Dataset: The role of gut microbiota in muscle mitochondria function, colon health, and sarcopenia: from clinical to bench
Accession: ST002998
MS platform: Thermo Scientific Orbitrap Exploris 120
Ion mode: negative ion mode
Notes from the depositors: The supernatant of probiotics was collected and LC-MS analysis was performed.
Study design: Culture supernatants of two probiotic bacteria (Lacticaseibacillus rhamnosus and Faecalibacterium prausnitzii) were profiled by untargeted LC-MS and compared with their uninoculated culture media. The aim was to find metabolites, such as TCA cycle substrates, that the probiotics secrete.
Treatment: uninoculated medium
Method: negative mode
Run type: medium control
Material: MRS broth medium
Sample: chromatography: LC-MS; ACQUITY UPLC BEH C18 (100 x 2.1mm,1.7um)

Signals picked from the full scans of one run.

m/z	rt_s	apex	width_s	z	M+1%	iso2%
412.2	190	4.6e6	3	1	17	4
469.2	190	2.7e6	3	1	22	4
367.1	190	2.3e6	3	1	15	-
580.3	190	2.3e6	3	1	29	-
145.1	190	1.9e6	2	-	-	-
135.0	190	8.7e6	3	1	5	1
292.1	190	7.5e6	4	1	13	6
185.1	190	4.8e6	3	1	8	-
149.0	190	4.5e6	3	1	6	-
202.1	190	2.8e6	5	1	10	-
506.2	190	1.8e6	3	1	21	-
258.1	191	2.2e6	3	1	11	22
214.1	191	1.9e6	3	-	-	-
159.1	192	6.7e6	3	-	-	-
219.1	192	5.4e6	3	1	9	-
379.2	192	2.8e6	4	1	17	-
428.2	192	2.3e6	4	1	20	-
463.2	193	2.7e6	3	1	21	-
523.3	193	2.2e6	4	1	28	-
363.1	193	2.0e6	3	1	17	-
189.1	194	7.0e6	3	1	7	-
493.2	194	2.9e6	3	-	-	-
349.2	194	3.9e6	4	1	15	3
304.0	194	2.0e6	3	1	10	-
215.1	195	9.8e6	3	1	9	-
344.0	196	3.4e6	3	-	-	-
489.2	196	2.5e6	3	1	26	-
171.0	197	3.8e6	3	-	-	-
185.1	198	5.2e6	3	1	8	-
256.1	199	5.4e6	3	1	9	3
554.3	199	4.5e6	3	1	28	-
244.1	199	3.0e6	3	-	-	-
200.1	199	2.9e6	3	-	-	-
265.1	199	2.6e6	3	1	12	-
278.1	199	2.3e6	6	-	-	-
149.0	200	7.9e6	3	1	5	-
205.1	201	3.5e6	3	1	8	-
165.0	202	6.3e6	3	1	6	-
172.0	202	5.1e6	3	1	6	6
128.0	202	3.2e6	3	-	-	-
